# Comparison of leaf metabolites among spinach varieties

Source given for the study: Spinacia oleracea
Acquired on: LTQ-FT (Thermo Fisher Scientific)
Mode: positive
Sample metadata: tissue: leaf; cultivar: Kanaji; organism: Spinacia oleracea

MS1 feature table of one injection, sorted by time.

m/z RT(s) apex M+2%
617.430 3206 5.2e3 -
718.599 3208 6.1e3 -
1124.718 3208 5.6e3 -
874.584 3209 1.1e4 -
300.207 3209 6.8e3 -
1200.765 3211 1.4e4 -
1083.687 3211 1.2e4 -
266.232 3211 1.1e4 -
1121.641 3211 1.0e4 -
249.181 3211 1.0e4 -
435.289 3213 1.2e4 -
692.582 3213 6.6e3 -
299.710 3213 5.7e3 -
833.473 3213 4.5e3 -
583.425 3213 4.2e3 -
565.404 3214 2.8e4 -
780.525 3214 8.1e3 -
810.379 3214 6.1e3 -
299.701 3214 4.9e3 -
280.248 3216 5.6e3 -
377.042 3217 4.0e4 -
117.590 3217 5.4e3 -
633.415 3219 7.5e3 -
600.422 3221 1.7e4 -
266.232 3221 1.0e4 -
640.405 3221 6.7e3 -
236.180 3221 5.0e3 -
1225.694 3222 7.8e3 -
188.020 3222 7.7e3 -
435.789 3222 7.0e3 -
1122.643 3222 6.6e3 -
377.033 3222 4.8e3 -
1125.622 3222 4.4e3 -
616.387 3222 3.1e3 -
249.181 3224 1.4e4 -
1100.712 3224 1.3e4 -
1214.781 3224 9.0e3 -
1201.769 3224 8.7e3 -
608.268 3224 7.1e3 -
1123.740 3224 3.8e3 -
1105.669 3226 1.3e4 -
1124.718 3226 5.2e3 -
188.019 3227 8.8e3 -
553.261 3227 8.1e3 -
740.522 3227 7.8e3 -
1226.695 3227 6.0e3 -
1288.171 3231 7.6e3 -
378.029 3232 1.9e4 -
683.575 3232 9.0e3 -
188.020 3236 7.3e3 -
236.185 3236 5.3e3 -
561.841 3236 4.8e3 -
402.810 3237 8.2e3 -
610.294 3237 5.5e3 -
1115.730 3237 4.4e3 -
872.617 3237 3.9e3 -
609.264 3239 1.5e4 -
189.017 3239 6.3e3 -
813.492 3241 3.4e4 -
797.518 3241 3.2e4 -
188.020 3241 9.2e3 -
1120.729 3241 6.9e3 -
859.488 3241 6.7e3 -
871.496 3241 5.1e3 -
235.182 3243 2.2e4 -
1197.679 3243 7.2e3 -
376.042 3245 2.6e4 -
794.569 3245 2.1e4 -
407.746 3245 1.6e4 -
729.037 3245 9.6e3 -
188.019 3245 9.2e3 -
189.018 3245 6.8e3 -
793.532 3246 6.5e3 -
223.442 3246 3.7e3 -
714.567 3246 3.2e3 -
1383.809 3248 1.8e4 -
793.549 3248 6.4e3 -
1219.779 3248 5.1e3 -
806.596 3250 5.4e3 -
775.567 3250 2.4e3 -
117.590 3250 2.2e3 -
892.616 3252 1.4e4 -
1132.740 3252 1.3e4 -
585.451 3252 8.0e3 -
1150.568 3254 1.3e4 -
845.590 3254 1.3e4 -
699.596 3254 8.0e3 -
775.505 3254 3.1e3 -
862.606 3255 2.7e4 -
407.245 3255 2.5e4 -
795.011 3255 2.5e4 -
584.418 3255 1.6e4 -
1152.564 3255 1.2e4 -
615.489 3255 1.1e4 -
654.509 3255 1.0e4 -
1181.776 3255 9.7e3 -
566.408 3255 9.1e3 -
1009.711 3255 8.1e3 -
1215.786 3255 7.8e3 -
419.769 3255 5.8e3 -
1218.776 3255 5.5e3 -
602.429 3255 5.4e3 -
834.574 3255 4.8e3 -
1125.621 3255 3.0e3 -
613.502 3257 5.4e3 -
876.621 3259 1.4e4 -
613.465 3259 1.0e4 -
859.605 3259 9.9e3 -
893.620 3259 7.5e3 -
306.742 3259 5.7e3 -
1102.732 3259 2.6e3 -
794.510 3261 2.5e4 -
1151.571 3261 8.4e3 -
821.598 3261 6.9e3 -
655.514 3261 4.2e3 -
792.528 3263 1.7e4 -
1153.567 3263 7.1e3 -
1103.705 3263 4.4e3 -
793.583 3263 3.2e3 -
863.565 3263 3.0e3 -
236.184 3267 4.1e4 -
1384.813 3267 1.5e4 -
1182.276 3267 1.5e4 -
820.594 3267 1.4e4 -
792.546 3267 9.9e3 -
833.590 3267 5.6e3 -
792.594 3267 5.3e3 -
666.621 3267 2.1e3 -
729.036 3269 1.1e4 -
117.590 3271 4.7e3 -
376.042 3272 2.1e4 -
1197.678 3272 6.4e3 -
862.562 3272 4.3e3 -
807.547 3272 3.9e3 -
797.480 3274 3.2e3 -
813.492 3276 4.1e4 -
188.018 3276 9.3e3 -
377.032 3276 5.0e3 -
235.182 3278 2.0e4 -
926.585 3278 1.9e4 -
188.020 3278 7.1e3 -
280.248 3278 5.2e3 -
117.590 3278 4.7e3 -
1106.671 3280 1.0e4 -
249.181 3280 8.5e3 -
188.021 3280 5.1e3 -
811.920 3280 4.8e3 -
1123.741 3280 3.2e3 -
609.264 3282 1.6e4 -
188.019 3282 1.1e4 -
189.018 3282 7.7e3 -
931.540 3282 4.9e3 -
402.811 3284 9.4e3 -
381.029 3284 3.3e3 -
1141.658 3286 1.1e4 -
1126.688 3286 9.7e3 -
607.292 3286 6.5e3 -
378.046 3286 4.7e3 -
1125.618 3286 4.3e3 -
811.497 3288 1.1e4 -
760.576 3288 1.1e4 -
934.648 3288 9.4e3 -
1101.723 3288 9.2e3 -
235.165 3288 9.0e3 -
1214.780 3288 8.0e3 -
1120.730 3288 7.5e3 -
813.457 3288 4.2e3 -
926.535 3288 3.3e3 -
1038.486 3290 1.2e4 -
1121.641 3290 9.2e3 -
806.542 3290 8.1e3 -
827.472 3290 7.8e3 -
695.499 3290 7.2e3 -
1201.766 3290 6.4e3 -
235.179 3292 4.0e4 -
235.177 3292 2.2e4 -
1271.726 3292 1.6e4 -
1287.170 3292 1.1e4 -
708.511 3292 9.4e3 -
188.019 3292 8.5e3 -
663.453 3294 9.3e3 -
683.074 3294 9.3e3 -
758.539 3294 8.0e3 -
1200.764 3295 8.2e3 -
807.545 3295 5.6e3 -
897.628 3298 2.4e4 -
750.522 3298 1.7e4 -
1041.488 3298 7.2e3 -
764.540 3298 7.0e3 -
304.636 3300 3.9e3 -
188.021 3300 2.8e3 -
1495.694 3301 8.1e3 -
394.315 3301 7.3e3 -
382.029 3304 1.6e4 -
379.045 3304 4.1e3 -
553.596 3306 3.8e4 -
540.600 3306 1.1e4 -
415.197 3306 9.5e3 -
188.017 3306 7.4e3 -
304.646 3306 6.7e3 -
376.023 3306 6.4e3 -
381.035 3307 2.8e4 -
610.267 3307 1.4e4 -
188.019 3307 1.4e4 -
380.027 3307 1.1e4 -
1185.648 3307 8.6e3 -
547.935 3307 6.9e3 -
470.357 3307 6.5e3 -
625.276 3307 6.5e3 -
377.047 3307 6.2e3 -
208.039 3307 6.1e3 -
304.637 3309 7.5e3 -
852.391 3309 7.1e3 -
382.029 3311 1.8e4 -
1080.885 3311 9.4e3 -
117.590 3311 5.3e3 -
394.308 3313 4.9e3 -
309.997 3315 7.0e3 -
551.853 3315 5.1e3 -
1361.762 3317 5.9e3 -
235.182 3319 1.9e4 -
382.021 3319 2.0e3 -
571.328 3321 9.0e3 -
405.197 3321 4.2e3 -
1123.615 3321 4.2e3 -
308.000 3323 2.1e4 -
1219.559 3325 6.3e3 -
405.460 3325 6.1e3 -
539.614 3325 4.9e3 -
1185.648 3327 4.5e3 -
562.838 3329 5.0e3 -
810.933 3333 1.9e4 -
359.750 3333 8.8e3 -
1495.685 3333 8.0e3 -
359.743 3333 6.7e3 -
610.267 3333 6.6e3 -
308.000 3335 2.4e4 -
405.470 3335 2.5e3 -
540.621 3337 6.2e3 -
394.300 3337 5.0e3 -
810.399 3338 4.2e4 -
379.032 3338 4.0e3 -
377.049 3338 2.3e3 -
377.032 3340 5.4e3 -
608.267 3340 5.1e3 -
309.997 3342 2.2e4 -
609.310 3342 3.6e3 -
304.636 3344 6.1e3 -
308.000 3346 2.9e4 -
540.936 3348 9.7e3 -
548.269 3350 6.7e3 -
394.310 3350 4.3e3 -
235.182 3352 2.2e4 -
305.143 3352 4.5e3 -
376.016 3352 2.8e3 -
551.351 3354 8.2e3 -
378.020 3354 5.2e3 -
376.023 3354 5.0e3 -
381.035 3357 2.5e4 -
540.955 3357 6.4e3 -
844.458 3357 5.2e3 -
236.178 3357 3.5e3 -
811.350 3357 3.4e3 -
570.325 3359 2.6e4 -
541.616 3359 1.1e4 -
1080.553 3359 9.1e3 -
307.996 3359 3.7e3 -
609.233 3359 3.6e3 -
984.312 3361 8.4e3 -
269.811 3361 6.2e3 -
405.460 3361 6.1e3 -
309.998 3363 2.6e4 -
304.643 3363 1.6e4 -
311.995 3363 9.1e3 -
539.627 3363 8.6e3 -
562.838 3363 5.8e3 -
382.039 3363 2.9e3 -
188.019 3365 1.4e4 -
610.268 3365 1.2e4 -
235.182 3369 2.1e4 -
751.069 3370 5.4e3 -
1185.651 3370 5.4e3 -
269.813 3370 4.9e3 -
812.919 3370 4.4e3 -
380.037 3374 9.4e3 -
571.328 3374 8.2e3 -
304.636 3374 7.8e3 -
117.590 3374 5.8e3 -
376.023 3378 8.5e3 -
548.270 3378 7.4e3 -
189.019 3378 4.9e3 -
311.001 3378 4.7e3 -
609.311 3378 4.7e3 -
609.243 3383 7.3e3 -
117.591 3383 2.0e3 -
309.998 3385 2.9e4 -
188.019 3385 1.4e4 -
810.450 3385 1.2e4 -
540.620 3385 9.9e3 -
304.637 3385 6.5e3 -
305.143 3385 4.3e3 -
1123.613 3391 4.0e3 -
394.312 3397 4.1e3 -
811.903 3398 6.7e3 -
405.216 3398 4.2e3 -
811.402 3400 2.3e4 -
1080.886 3400 1.7e4 -
539.612 3400 8.0e3 -
541.291 3400 6.4e3 -
830.392 3400 5.6e3 -
551.853 3400 5.1e3 -
381.036 3402 2.8e4 -
541.270 3404 4.2e3 -
235.182 3415 2.2e4 -
